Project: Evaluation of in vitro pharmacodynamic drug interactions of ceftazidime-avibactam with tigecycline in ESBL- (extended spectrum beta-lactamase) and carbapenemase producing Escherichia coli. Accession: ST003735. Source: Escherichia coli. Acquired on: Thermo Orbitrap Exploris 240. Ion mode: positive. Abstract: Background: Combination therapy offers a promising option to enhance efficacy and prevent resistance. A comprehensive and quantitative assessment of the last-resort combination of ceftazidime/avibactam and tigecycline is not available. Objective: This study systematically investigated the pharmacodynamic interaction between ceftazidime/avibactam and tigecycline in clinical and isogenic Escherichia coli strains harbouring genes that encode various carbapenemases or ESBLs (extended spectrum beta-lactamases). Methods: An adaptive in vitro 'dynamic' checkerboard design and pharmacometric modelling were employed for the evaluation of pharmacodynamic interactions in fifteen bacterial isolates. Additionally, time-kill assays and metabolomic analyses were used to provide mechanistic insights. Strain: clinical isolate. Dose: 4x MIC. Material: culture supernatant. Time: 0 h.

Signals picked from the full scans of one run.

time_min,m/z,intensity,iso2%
0.06,90.0548,3.5e6,-
0.06,104.0704,1.3e6,-
0.07,74.0599,7.9e5,-
0.10,86.0963,3.6e6,-
0.10,72.0806,2.2e6,-
0.10,131.1177,8.4e5,-
0.18,166.0860,5.8e6,-
0.18,86.0962,3.6e6,-
0.18,72.0806,2.2e6,-
0.23,118.0860,3.4e6,-
0.23,106.0497,8.7e5,-
0.24,60.0442,1.3e6,-
0.29,90.0548,3.4e6,-
0.30,118.0860,3.6e6,-
0.30,76.0391,8.9e5,-
0.35,76.0391,9.8e5,-
0.40,90.0548,3.3e6,-
0.40,132.0653,2.6e6,-
0.44,106.0497,8.8e5,-
0.49,72.0806,2.2e6,-
0.49,60.0442,1.3e6,-
0.51,130.0496,1.2e6,-
0.54,74.0599,7.2e5,-
0.57,120.0653,3.1e6,-
0.57,106.0497,8.6e5,-
0.64,72.0806,2.2e6,-
0.64,60.0442,1.2e6,-
0.66,130.0497,1.2e6,-
0.69,708.5099,2.0e6,10
0.69,654.3307,8.1e5,-
0.70,508.3836,9.3e5,-
0.70,464.3574,9.1e5,-
0.70,530.3467,8.0e5,28
0.70,420.3314,7.1e5,-
0.70,685.4339,6.4e5,-
0.72,485.2890,4.9e6,10
0.72,502.3155,4.1e6,-
0.72,398.2320,2.4e6,-
0.72,228.1954,2.2e6,-
0.72,226.1798,1.3e6,-
0.72,628.4981,7.2e5,-
0.72,510.4356,7.1e5,-
0.72,598.4876,6.6e5,-
0.73,468.3887,4.5e6,-
0.73,512.4148,4.2e6,-
0.73,424.3627,4.0e6,-
0.73,556.4409,3.8e6,5
0.73,482.4043,3.2e6,-
0.73,526.4304,3.1e6,-
0.73,600.4669,2.9e6,7
0.73,614.4824,2.7e6,9
0.73,570.4565,2.7e6,-
0.73,438.3783,2.7e6,10
0.73,350.3260,2.4e6,11
0.73,658.5085,2.1e6,-
0.73,644.4929,2.1e6,-
0.73,333.2994,2.1e6,-
0.73,380.3365,2.0e6,-
0.73,394.3522,1.5e6,-
0.73,363.3099,1.4e6,-
0.73,702.5344,1.4e6,-
0.73,688.5188,1.3e6,-
0.73,496.4200,1.2e6,-
0.73,318.2397,1.1e6,-
0.73,540.4460,1.1e6,-
0.73,319.2837,1.1e6,-
0.73,269.1380,1.1e6,-
0.73,452.3940,1.0e6,-
0.73,746.5606,9.3e5,-
0.73,406.2429,8.4e5,-
0.73,584.4722,8.2e5,-
0.73,275.1274,8.0e5,-
0.73,229.1431,7.8e5,-
0.73,336.3104,7.7e5,-
0.73,377.3256,7.7e5,-
0.73,732.5451,7.5e5,-
0.73,475.2965,6.8e5,-
0.73,408.3677,6.5e5,-
0.75,680.4787,7.8e6,10
0.75,338.3412,4.6e6,-
0.75,432.2375,2.7e6,-
0.75,504.3228,1.4e6,-
0.75,257.1380,1.1e6,-
0.75,279.2314,7.4e5,-
0.75,317.1589,6.9e5,-
0.75,468.3680,6.7e5,-
0.77,415.2109,7.1e6,-
0.77,268.2267,3.2e6,-
0.77,536.1644,3.2e6,24
0.77,312.2529,2.2e6,24
0.77,336.2504,9.1e5,-
0.77,263.2365,8.8e5,-
0.77,270.2424,7.7e5,-
0.77,543.2784,7.1e5,-
0.77,308.2216,6.3e5,-
0.78,387.1926,4.8e6,-
0.78,294.2422,4.1e6,-
0.78,298.2735,3.4e6,-
0.78,313.2481,2.7e6,-
0.78,314.2685,1.9e6,-
0.78,292.2267,1.7e6,-
0.78,320.1698,1.1e6,-
0.78,310.2371,1.0e6,-
0.78,338.2660,6.8e5,-
0.80,347.2324,2.4e6,-
0.80,316.2841,1.9e6,-
0.80,252.2319,1.4e6,-
0.80,373.2328,1.2e6,-
0.80,384.2851,1.1e6,-
0.80,472.3006,9.4e5,-
0.80,396.2851,8.6e5,-
0.81,304.2994,6.8e6,-
0.81,284.3307,4.2e6,-
0.81,299.2324,4.0e6,-
0.81,327.1910,2.2e6,-
0.81,298.3463,2.1e6,-
0.81,309.2267,1.3e6,-
0.81,130.0496,1.3e6,-
0.81,278.2474,1.2e6,-
0.81,200.1642,1.1e6,-
0.81,270.3151,9.2e5,-
0.81,418.2694,8.1e5,-
0.81,315.1908,7.3e5,-
0.81,244.1903,6.4e5,-
0.83,356.2539,6.0e6,-
0.83,467.3221,3.6e6,-
0.83,297.2168,3.6e6,-
0.83,312.1742,3.3e6,-
0.83,368.2538,2.6e6,-
0.83,325.1753,2.2e6,-
0.83,181.1333,1.7e6,-
0.83,331.2008,1.5e6,-
0.83,420.2491,1.2e6,-
0.83,352.2226,9.2e5,-
0.83,434.2644,6.9e5,-
0.84,271.2013,5.9e6,-
0.84,489.3064,5.0e6,-
0.84,213.1595,4.8e6,-
0.84,552.3383,3.2e6,-
0.84,354.2382,3.2e6,-
0.84,305.1856,2.9e6,-
0.84,552.3745,1.9e6,-
0.84,346.2605,1.8e6,-
0.84,261.1594,1.6e6,-
0.84,324.1914,1.5e6,-
0.84,158.1173,1.4e6,-
0.84,386.2282,1.3e6,-
0.84,402.2222,1.3e6,-
0.84,408.2486,1.3e6,-
0.84,287.1961,1.2e6,-
0.84,358.3674,1.1e6,-
0.84,183.1489,1.0e6,-
0.84,414.2596,9.5e5,-
0.84,228.4172,9.4e5,-
0.84,301.2118,8.6e5,-
0.84,344.2410,8.4e5,-
0.84,381.2149,7.5e5,-
0.84,402.2378,7.3e5,-
0.84,455.2860,6.8e5,-
0.84,496.2759,6.8e5,-
0.86,245.1282,7.8e6,-
0.86,257.1856,4.6e6,-
0.86,392.2538,4.5e6,-
0.86,471.2807,2.5e6,-
0.86,423.2598,1.4e6,-
0.86,196.1159,1.3e6,-
0.86,425.2754,1.1e6,-
0.86,417.2166,9.1e5,-
0.86,344.2277,8.6e5,-
0.86,193.1696,7.5e5,-
0.86,460.2635,7.1e5,-
0.86,778.4074,6.7e5,-
0.86,346.2332,6.7e5,-
0.86,344.2082,6.5e5,-
0.86,529.2973,6.2e5,-
0.87,369.1652,2.2e6,-
0.87,498.3025,1.4e6,-
0.87,553.8005,1.3e6,-
0.87,489.2366,1.2e6,-
0.87,511.2868,1.1e6,-
0.87,553.3328,9.7e5,-
0.87,612.3341,7.7e5,-
0.89,303.2136,1.4e6,-
0.89,403.1496,6.4e5,-
0.90,261.1266,1.4e6,-
0.90,527.2816,1.1e6,-
0.90,376.2549,8.6e5,-
0.92,227.1387,3.3e6,-
0.92,411.2597,1.8e6,-
0.92,291.1699,1.0e6,-
0.94,415.2546,3.8e6,-
0.94,497.2710,2.9e6,-
0.94,72.0806,2.6e6,-
0.94,463.2884,2.3e6,-
0.94,374.2281,1.9e6,-
0.94,440.2498,1.0e6,-
0.94,364.1838,1.0e6,-
0.94,657.4167,7.6e5,-
0.94,243.1701,6.8e5,-
0.94,431.2496,6.6e5,-
